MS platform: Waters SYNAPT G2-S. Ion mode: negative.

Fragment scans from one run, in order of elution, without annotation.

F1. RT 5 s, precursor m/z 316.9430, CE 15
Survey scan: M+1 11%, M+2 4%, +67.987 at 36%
peakList = [(116.9264,4651),(138.9109,7676),(152.9070,9302),(164.9541,8140),(180.9211,4187),(182.9159,3489),(208.8638,7441),(209.8623,4419),(210.8634,7441),(226.8770,4419),(227.8856,10000),(228.8947,6514),(229.8841,6279),(229.8916,4419),(233.0650,3489),(273.8788,5889),(273.8875,3179),(282.1429,7905)]

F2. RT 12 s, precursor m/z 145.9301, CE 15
peakList = [(145.8972,10000)]

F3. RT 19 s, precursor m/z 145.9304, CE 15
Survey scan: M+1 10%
peakList = [(144.8961,10000)]

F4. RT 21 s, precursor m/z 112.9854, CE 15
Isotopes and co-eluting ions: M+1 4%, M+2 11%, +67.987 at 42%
peakList = [(99.9244,10000)]

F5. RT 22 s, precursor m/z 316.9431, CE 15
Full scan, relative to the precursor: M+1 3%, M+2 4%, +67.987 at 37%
peakList = [(99.9256,3728),(112.9844,3975),(138.0427,1573),(152.9193,1987),(204.9171,1987),(210.8776,1160),(226.8723,8081),(228.8913,10000),(262.1506,2236)]

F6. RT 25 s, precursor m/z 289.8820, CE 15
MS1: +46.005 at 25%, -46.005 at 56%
peakList = [(89.0245,2727),(132.9058,3589),(196.1671,6743),(208.8665,2583),(209.8698,2871),(226.8751,4163),(227.8413,6211),(227.8465,10000),(227.8858,8608),(244.8822,2296),(245.8845,3301)]

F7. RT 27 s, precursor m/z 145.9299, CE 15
peakList = [(71.3570,10000)]

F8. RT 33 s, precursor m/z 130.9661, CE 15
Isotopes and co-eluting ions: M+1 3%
peakList = [(67.8204,10000)]

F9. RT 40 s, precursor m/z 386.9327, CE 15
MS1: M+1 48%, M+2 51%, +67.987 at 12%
peakList = [(78.9585,2083),(92.9302,1186),(96.9601,1818),(96.9693,814),(118.9423,1602),(136.9431,1063),(176.8970,2123),(180.9066,3665),(234.8553,1133),(236.8585,795),(242.8764,2500),(254.8520,4326),(254.8639,2200),(260.8711,10000),(260.8795,8481),(262.8751,1012),(276.8444,1533),(276.8565,2722),(302.9779,833),(322.8315,2069),(322.8464,1210),(327.3661,912)]

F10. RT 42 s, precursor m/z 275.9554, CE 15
peakList = [(78.9596,8477),(94.9242,4783),(96.9702,3479),(97.9295,4734),(118.9420,3262),(138.9120,5645),(138.9223,3621),(148.9193,6089),(150.0195,9780),(153.0693,3479),(156.9116,5654),(160.0547,8262),(164.9424,3914),(165.0267,6738),(170.8793,3262),(170.8885,10000),(195.0497,7393),(204.0871,9346),(216.9397,6304),(232.9297,3262),(241.9931,4131),(250.0643,5220)]

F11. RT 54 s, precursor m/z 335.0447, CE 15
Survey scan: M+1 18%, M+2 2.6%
peakList = [(96.0180,316),(96.9595,4253),(124.0148,1779),(162.0565,476),(167.0199,10000),(168.0229,653),(216.9071,1455),(238.8775,285)]

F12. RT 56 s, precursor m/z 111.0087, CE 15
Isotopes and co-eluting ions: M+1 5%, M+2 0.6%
peakList = [(52.4200,10000),(111.0078,4839)]

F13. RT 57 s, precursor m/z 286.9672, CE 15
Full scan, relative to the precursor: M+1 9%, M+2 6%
peakList = [(87.0088,230),(96.0210,696),(96.9608,1003),(96.9763,245),(97.0411,259),(97.0875,282),(111.0112,808),(113.0443,215),(116.9642,296),(124.0143,959),(124.0180,1110),(125.9960,215),(127.9540,311),(129.1050,475),(140.9652,252),(162.0603,230),(167.0206,10000),(168.0215,545),(240.8683,437),(245.9704,274),(253.0823,519),(270.8285,234)]

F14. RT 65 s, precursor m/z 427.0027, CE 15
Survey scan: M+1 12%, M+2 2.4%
peakList = [(85.0281,435),(87.0073,911),(87.0104,739),(93.0347,488),(111.0087,7192),(148.9813,511),(183.0634,407),(191.0185,10000),(192.0181,669),(192.0227,551),(213.0025,430),(216.9042,627),(217.0058,465),(218.9865,1836),(238.9921,581),(261.0006,400),(271.0116,814),(282.9787,418),(310.9590,395),(313.0788,407),(322.9912,593),(326.0213,465)]

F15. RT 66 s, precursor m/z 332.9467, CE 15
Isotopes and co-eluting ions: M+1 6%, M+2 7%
peakList = [(87.0089,10000),(96.9605,2644),(108.9920,1793),(111.0082,4087),(142.0503,2020),(146.0217,1971),(154.1008,1394),(158.9224,2367),(158.9319,2452),(159.8913,1731),(163.8715,1683),(170.9994,1780),(184.0401,1587),(190.9631,1394),(191.0200,2068),(192.0521,1539),(198.9714,2693),(214.0268,2788),(228.9270,1564),(228.9397,8550),(228.9475,2256),(272.8228,1490)]

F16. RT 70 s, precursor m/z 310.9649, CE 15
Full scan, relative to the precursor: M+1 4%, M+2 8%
peakList = [(79.9535,688),(85.0293,2303),(87.0081,4458),(97.0152,778),(111.0083,10000),(112.0145,778),(113.0233,867),(117.0158,1436),(129.0193,598),(136.9339,867),(147.0283,1466),(150.9698,1227),(152.0180,867),(156.9631,987),(160.0605,658),(172.8780,718),(174.0116,837),(176.9801,1735),(190.0491,897),(191.0159,6670),(201.0105,658),(223.1035,718)]

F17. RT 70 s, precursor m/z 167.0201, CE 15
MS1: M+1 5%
peakList = [(122.9375,6156),(124.0123,5539),(124.0151,9329),(164.8973,10000)]

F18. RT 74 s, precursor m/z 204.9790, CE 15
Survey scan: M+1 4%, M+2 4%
peakList = [(57.0361,1080),(83.0140,1820),(83.0796,890),(107.0123,967),(125.0242,10000),(134.9619,1137),(204.9826,853)]

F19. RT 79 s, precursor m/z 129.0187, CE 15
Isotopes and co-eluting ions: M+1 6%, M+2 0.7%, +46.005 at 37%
peakList = [(125.1409,10000)]

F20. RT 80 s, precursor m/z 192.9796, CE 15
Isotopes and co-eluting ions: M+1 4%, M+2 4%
peakList = [(52.9165,2435),(69.0783,2051),(79.0878,3333),(79.9558,5771),(95.9341,3169),(96.9602,1892),(102.1111,2051),(111.0092,5386),(113.0249,6797),(116.9403,6924),(121.0299,2307),(137.0602,2051),(145.0365,2435),(152.1805,2563),(152.8971,1923),(161.8259,2435),(167.8042,2820),(192.9786,10000)]

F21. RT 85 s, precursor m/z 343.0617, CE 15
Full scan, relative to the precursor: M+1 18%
peakList = [(81.0340,558),(92.0262,829),(95.0077,474),(108.0217,3284),(123.0441,1168),(127.0879,491),(131.0348,558),(133.0160,660),(134.0087,643),(138.0123,762),(138.9734,525),(150.0439,710),(151.0386,440),(152.0112,10000),(153.0159,2385),(153.9285,914),(155.9871,491),(166.0125,575),(167.0329,4414),(168.0279,728),(188.9819,457),(214.8728,423)]

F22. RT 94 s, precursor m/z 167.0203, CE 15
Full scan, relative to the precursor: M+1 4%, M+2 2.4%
peakList = [(96.0191,5869),(96.1266,4131),(96.9588,3262),(104.9296,6738),(108.0235,6523),(110.0383,4961),(114.9503,3479),(124.0145,10000),(167.0192,6523)]

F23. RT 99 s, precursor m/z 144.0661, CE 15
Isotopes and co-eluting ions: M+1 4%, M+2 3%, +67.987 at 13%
peakList = [(102.0561,10000)]

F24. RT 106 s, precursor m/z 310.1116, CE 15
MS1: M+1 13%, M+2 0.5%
peakList = [(66.0103,374),(78.0086,241),(81.0111,407),(99.0114,256),(100.0050,223),(133.0143,5811),(142.0486,335),(144.0305,296),(149.0457,250),(163.0477,900),(175.0496,328),(178.0724,10000),(179.0760,841),(180.0795,381),(183.0102,237),(191.0462,447),(221.7946,361),(226.0289,256),(232.0005,348),(249.0833,486),(284.7375,230),(310.1104,2108)]

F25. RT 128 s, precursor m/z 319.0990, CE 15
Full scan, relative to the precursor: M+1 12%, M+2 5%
peakList = [(96.9599,10000),(99.0826,4758),(101.0250,5049),(117.0327,4758),(119.0482,6489),(121.0277,5342),(124.0078,7183),(135.0454,5049),(145.0873,4854),(160.0267,5825),(161.8806,5146),(164.0455,6021),(164.0700,7085),(166.0886,6797),(174.0533,6895),(198.0556,5049),(209.9888,5244),(234.0612,8252),(242.0452,5000),(257.0925,7280),(277.1440,6602),(319.0983,5244)]

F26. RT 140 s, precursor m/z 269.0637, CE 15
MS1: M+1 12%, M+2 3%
peakList = [(96.9596,2744),(99.0794,1158),(104.0256,1464),(109.0155,1769),(133.0294,2744),(134.0379,5303),(136.0513,1158),(138.9196,1890),(146.0589,1830),(146.0649,2378),(148.0153,1708),(154.0412,1586),(174.0186,2134),(176.0112,3110),(177.0524,1525),(178.0252,1219),(188.0919,2561),(191.0353,10000),(192.1004,1586),(193.0502,2927),(195.0415,1708),(254.9406,1403)]

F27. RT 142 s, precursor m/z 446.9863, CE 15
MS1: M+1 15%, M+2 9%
peakList = [(79.9572,297),(80.9654,483),(132.0450,570),(212.0009,10000),(213.0038,943),(213.9967,395),(446.9870,213)]

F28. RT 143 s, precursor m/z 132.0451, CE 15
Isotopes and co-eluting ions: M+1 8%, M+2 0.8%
peakList = [(53.6588,3191),(132.0446,10000)]

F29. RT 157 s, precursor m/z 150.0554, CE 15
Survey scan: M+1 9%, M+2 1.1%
peakList = [(109.0317,10000)]

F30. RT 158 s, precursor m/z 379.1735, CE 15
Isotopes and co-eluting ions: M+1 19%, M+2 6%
peakList = [(96.9599,193),(333.1332,73),(361.1639,634),(362.1670,145),(379.1738,10000)]

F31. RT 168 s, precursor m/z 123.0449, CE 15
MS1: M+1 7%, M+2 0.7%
peakList = [(69.0294,10000)]

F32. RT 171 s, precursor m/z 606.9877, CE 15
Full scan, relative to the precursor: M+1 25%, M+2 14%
peakList = [(79.9572,246),(107.0502,1495),(187.0060,10000),(188.0089,786),(189.0028,452),(396.9970,2698),(398.0000,434)]

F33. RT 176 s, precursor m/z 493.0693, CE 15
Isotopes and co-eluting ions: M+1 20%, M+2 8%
peakList = [(79.9573,507),(107.0499,2025),(152.8927,293),(159.0450,450),(180.9960,307),(187.0061,10000),(187.0395,471),(187.1337,207),(188.0101,864),(188.9995,706),(189.0096,987),(196.8841,207),(241.0479,293),(259.9369,207),(287.0204,214),(300.1070,236),(318.1319,393),(330.1233,207),(416.8681,214),(427.1829,421),(429.1969,250)]

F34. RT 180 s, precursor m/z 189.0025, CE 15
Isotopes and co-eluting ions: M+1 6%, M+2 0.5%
peakList = [(81.9528,260),(105.0355,370),(107.0502,10000),(108.0533,8115),(109.0558,479),(189.0022,557)]

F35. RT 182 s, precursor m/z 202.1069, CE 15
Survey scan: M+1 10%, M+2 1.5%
peakList = [(79.9587,202),(88.9631,219),(108.0205,389),(122.0328,317),(122.0373,1048),(123.0442,10000),(124.0492,734),(156.1505,301),(158.1160,224),(183.2107,312),(188.0844,235)]

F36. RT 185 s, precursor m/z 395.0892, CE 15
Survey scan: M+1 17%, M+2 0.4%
peakList = [(113.0229,820),(136.0831,456),(153.0930,378),(175.0734,770),(177.0913,1041),(180.1017,1433),(187.0066,870),(193.0850,627),(201.0519,1333),(203.0661,447),(203.0708,703),(209.1455,556),(218.0803,378),(219.0623,3877),(220.0668,1124),(221.0782,10000),(221.1562,656),(222.0795,721),(234.9572,356),(287.0839,363),(331.1217,370),(349.0835,513)]

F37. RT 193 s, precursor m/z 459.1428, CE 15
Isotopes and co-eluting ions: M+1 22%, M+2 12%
peakList = [(71.0145,974),(133.0137,699),(152.0831,717),(163.1101,809),(175.0177,956),(189.0922,699),(196.0340,735),(200.1911,1416),(203.1123,662),(204.1168,992),(216.1167,3242),(239.0844,684),(267.1226,790),(283.1225,936),(284.0995,2708),(285.1078,10000),(285.7248,827),(286.1107,845),(298.9834,1011),(299.1180,1066),(301.8861,662),(311.9740,845)]

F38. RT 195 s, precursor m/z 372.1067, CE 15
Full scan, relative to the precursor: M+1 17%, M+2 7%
peakList = [(108.0215,246),(135.0447,3015),(136.0483,362),(155.1072,512),(191.0698,1702),(222.1115,507),(290.1369,231),(292.1518,10000),(293.1558,2296),(372.1069,7690)]

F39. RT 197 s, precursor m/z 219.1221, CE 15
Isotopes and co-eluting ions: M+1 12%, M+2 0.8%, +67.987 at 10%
peakList = [(80.0245,4629),(99.0794,3518),(100.0145,7036),(108.0443,2593),(109.1019,6294),(120.0592,3704),(124.0167,10000),(128.0645,2593),(129.0904,2778),(139.0421,2593),(143.0168,7036),(161.0490,5186),(165.0939,2778),(173.0587,4629),(203.1092,7407),(204.0672,8706),(204.1055,2778),(219.1251,6113)]

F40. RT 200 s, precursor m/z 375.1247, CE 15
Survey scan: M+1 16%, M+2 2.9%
peakList = [(85.0320,3630),(92.0578,2581),(101.0257,2917),(115.0011,5625),(128.0322,3333),(137.0927,3333),(138.0319,2917),(145.0777,2188),(155.1064,8647),(157.0704,3020),(170.8703,2396),(187.0068,2396),(189.0796,3645),(199.0990,10000),(200.9626,3438),(222.0287,8750),(233.0412,6772),(308.1397,2396),(310.0423,4062),(316.1211,2291),(331.1873,5103),(332.1125,2291)]

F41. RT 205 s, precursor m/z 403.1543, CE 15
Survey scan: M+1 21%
peakList = [(85.0289,7806),(96.9603,2682),(113.0236,7194),(143.0494,1525),(149.0614,4941),(173.0672,2073),(183.1348,1951),(195.9497,2562),(196.0480,3109),(200.8791,1951),(216.9525,1585),(229.0499,1585),(229.0886,4026),(231.1618,1585),(335.1472,10000),(335.1672,2196),(336.1524,2440),(343.2108,2378),(357.1482,1707),(360.9555,2073),(403.1486,4368),(403.1564,5267)]

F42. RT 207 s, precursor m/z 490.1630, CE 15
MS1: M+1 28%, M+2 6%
peakList = [(85.0279,360),(92.0522,361),(95.0116,542),(113.0232,981),(121.0276,844),(144.9315,266),(157.0139,341),(175.0237,579),(192.1034,1787),(194.0799,722),(206.9248,286),(211.0954,443),(219.0590,538),(312.1223,679),(314.0803,272),(314.1352,10000),(314.3412,272),(315.1401,2747),(425.1372,504),(425.1749,551),(426.1901,450),(490.1633,3201)]

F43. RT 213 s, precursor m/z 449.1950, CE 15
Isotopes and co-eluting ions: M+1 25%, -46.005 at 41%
peakList = [(85.0294,556),(95.0132,438),(113.0226,1340),(159.0409,407),(160.0434,406),(218.0844,536),(222.0430,596),(239.1714,467),(245.0444,407),(248.0973,655),(265.1027,1310),(276.1571,1450),(316.6689,913),(382.1284,611),(383.1274,10000),(383.6659,506),(384.1307,2050),(385.1449,417),(385.1737,712),(385.1858,806),(406.1080,447),(449.1936,3464)]

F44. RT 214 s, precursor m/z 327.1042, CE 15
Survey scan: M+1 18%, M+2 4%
peakList = [(74.9896,2744),(101.0740,3230),(108.0453,3047),(129.0181,3999),(146.9243,2856),(150.0568,3618),(167.1086,3237),(179.1070,10000),(181.0931,3523),(184.0416,3809),(187.1503,2761),(189.0282,4380),(192.9486,3523),(194.0010,3333),(202.0521,5239),(231.1125,4856),(249.1171,2761),(262.8464,3333),(265.1121,3809),(269.0341,3713),(269.1056,3523),(271.1006,3904)]

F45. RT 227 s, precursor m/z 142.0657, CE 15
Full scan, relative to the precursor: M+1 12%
peakList = [(52.9212,1102),(116.0517,1285),(132.1615,643),(142.0647,10000)]

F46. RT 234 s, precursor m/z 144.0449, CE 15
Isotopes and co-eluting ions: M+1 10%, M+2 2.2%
peakList = [(79.9058,10000),(144.0421,4490)]

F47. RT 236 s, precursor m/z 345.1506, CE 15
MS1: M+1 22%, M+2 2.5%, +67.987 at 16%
peakList = [(87.0091,2174),(113.0257,1740),(139.1113,1691),(145.0590,1111),(151.1918,1294),(157.0175,1932),(164.9487,1063),(219.1023,1594),(228.1278,1111),(231.0975,1594),(234.1170,1401),(245.0789,1545),(247.8427,1740),(255.1333,2078),(257.1275,1498),(257.1732,1740),(259.0767,1449),(264.0941,2125),(265.1075,1160),(265.1399,1787),(305.0466,1256),(345.1493,10000)]

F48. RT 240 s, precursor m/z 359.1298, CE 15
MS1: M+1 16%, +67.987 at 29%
peakList = [(59.0124,293),(85.0283,826),(111.0800,311),(113.0231,712),(139.1153,215),(153.0910,400),(155.1063,326),(165.0929,361),(183.1012,10000),(184.1043,1245),(185.1166,547)]

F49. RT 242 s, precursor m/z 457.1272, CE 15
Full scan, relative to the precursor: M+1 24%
peakList = [(85.0289,8882),(94.0745,554),(103.0038,640),(113.0242,10000),(131.0352,701),(133.0140,912),(175.0202,602),(176.0303,575),(193.0344,934),(195.1365,760),(237.1100,5176),(238.1146,520),(239.1266,8984),(240.1289,1368),(240.1365,640),(281.1003,2063),(282.1003,803),(283.1159,7783),(284.1177,803),(358.7735,640),(389.2107,1791),(411.1966,565)]

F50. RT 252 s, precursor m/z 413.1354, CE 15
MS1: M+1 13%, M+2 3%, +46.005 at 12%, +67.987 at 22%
peakList = [(69.0349,219),(75.0091,291),(85.0291,702),(113.0248,746),(138.9686,259),(150.0722,299),(178.0182,309),(190.0836,224),(237.1838,209),(263.8417,413),(299.9872,259),(324.7635,353),(345.1506,10000),(346.1452,699),(346.1525,1276),(347.1655,229),(357.1459,244),(408.0921,259)]

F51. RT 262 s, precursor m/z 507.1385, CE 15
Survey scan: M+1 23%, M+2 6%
peakList = [(71.0158,459),(85.0296,679),(113.0240,606),(195.1126,804),(221.0578,529),(234.0860,2113),(237.1222,740),(249.1081,893),(257.0777,614),(269.2082,427),(273.0733,459),(300.0552,1810),(301.0651,10000),(302.0692,1288),(303.0724,746),(315.0796,1486),(316.0883,7407),(317.0927,1381),(318.0964,427),(331.1111,7832),(332.1147,1818),(507.1384,9839)]

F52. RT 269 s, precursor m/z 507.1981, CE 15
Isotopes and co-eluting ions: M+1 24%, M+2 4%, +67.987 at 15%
peakList = [(113.0240,1395),(129.0567,416),(130.0604,611),(130.0650,1187),(153.0911,483),(160.0379,657),(174.0502,562),(174.0552,729),(191.9113,456),(196.0342,1101),(196.0402,906),(197.0421,1006),(214.0172,993),(242.0434,528),(264.0231,1395),(265.1037,692),(273.9730,591),(333.2615,497),(334.1660,537),(388.1382,443),(421.9201,443),(507.1993,10000)]

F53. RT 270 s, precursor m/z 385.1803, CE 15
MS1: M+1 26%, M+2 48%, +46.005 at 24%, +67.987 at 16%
peakList = [(85.0292,1714),(96.9600,3325),(103.0052,1954),(135.0439,1405),(137.0245,1439),(165.0187,2365),(167.0340,5723),(169.1205,3530),(180.0418,6318),(182.0590,4038),(195.0631,2434),(209.1148,2330),(209.1560,2125),(210.1172,2296),(211.1302,2913),(222.0422,1543),(225.8663,3257),(235.0956,9834),(250.1198,5928),(265.1456,1885),(271.9846,1646),(385.1826,10000)]

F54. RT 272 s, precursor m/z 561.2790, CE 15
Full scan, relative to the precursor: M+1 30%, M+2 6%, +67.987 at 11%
peakList = [(109.0400,397),(127.0511,2113),(128.0352,320),(140.1071,616),(145.0610,2333),(207.1488,1781),(208.1523,308),(225.1590,473),(251.1375,1043),(269.1477,10000),(270.1506,1893),(271.1531,267),(561.2787,1899)]

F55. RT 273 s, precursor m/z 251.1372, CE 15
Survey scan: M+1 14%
peakList = [(109.0413,2034),(122.0446,2288),(127.0499,10000),(151.9590,1864),(187.0398,1610),(205.0891,1682),(208.0710,2457),(210.0563,1610),(210.8806,2203)]

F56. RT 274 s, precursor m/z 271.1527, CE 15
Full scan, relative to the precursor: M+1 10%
peakList = [(82.0472,517),(109.0422,2094),(110.0431,2299),(127.0513,5659),(127.0768,624),(128.0315,836),(128.0368,2040),(128.0541,6514),(129.0372,1248),(129.0559,609),(140.1068,3088),(141.1105,3757),(145.0610,6055),(146.0646,6196),(147.0659,1019),(166.1215,563),(207.1470,2191),(208.1520,10000),(209.1559,1217),(213.9297,806),(252.1467,578),(253.1461,481)]

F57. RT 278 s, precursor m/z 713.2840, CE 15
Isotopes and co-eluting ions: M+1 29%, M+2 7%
peakList = [(113.0244,306),(345.1505,10000),(346.1535,1335),(347.1557,328),(713.2844,9775)]

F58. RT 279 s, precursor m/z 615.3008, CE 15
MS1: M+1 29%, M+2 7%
peakList = [(140.1049,243),(140.1098,201),(145.0611,251),(207.1468,467),(221.9899,259),(251.1380,341),(269.1484,3711),(270.1526,362),(285.1329,228),(345.1503,10000),(346.1537,3215),(347.1559,238)]

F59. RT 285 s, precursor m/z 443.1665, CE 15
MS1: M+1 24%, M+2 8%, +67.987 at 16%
peakList = [(96.9598,653),(97.1266,222),(113.0232,770),(122.9942,259),(130.9660,376),(163.0724,290),(170.8847,284),(242.8418,216),(251.0712,216),(269.1722,363),(308.7327,382),(379.1271,357),(383.1410,353),(383.1536,687),(384.1503,228),(396.7867,216),(413.1587,3521),(414.1583,1118),(414.1671,374),(415.1612,327),(426.1605,265),(443.1672,10000)]

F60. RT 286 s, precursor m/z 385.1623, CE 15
peakList = [(85.0285,887),(96.9590,2152),(98.9646,455),(99.0076,466),(113.0272,388),(124.0082,455),(152.0128,588),(163.0749,743),(164.0383,421),(175.0242,466),(207.0998,925),(209.1138,1087),(225.8678,743),(248.1008,410),(262.1005,754),(264.0886,421),(266.1435,544),(279.1086,765),(306.1625,486),(324.0508,865),(330.0320,432),(385.1614,10000)]

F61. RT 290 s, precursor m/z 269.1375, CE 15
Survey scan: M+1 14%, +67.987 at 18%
peakList = [(69.0339,822),(101.0719,594),(112.9915,571),(119.0496,662),(121.0663,662),(131.0481,754),(135.0446,3950),(139.1104,914),(145.0634,548),(149.0950,889),(163.0393,10000),(163.1645,594),(165.0905,891),(178.0628,8682),(191.1433,1758),(193.0781,1368),(193.0863,1538),(201.1096,616),(225.0513,731),(237.1480,936),(253.1750,708),(269.1360,2507)]

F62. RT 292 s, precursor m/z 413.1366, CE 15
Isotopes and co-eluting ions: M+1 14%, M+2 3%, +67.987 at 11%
peakList = [(85.0287,351),(113.0238,765),(345.1512,10000),(346.1544,2578),(347.1567,325),(367.1316,304)]

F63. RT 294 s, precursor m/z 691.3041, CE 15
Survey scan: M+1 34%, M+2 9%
peakList = [(345.1511,10000),(346.1542,1599),(347.1567,260)]
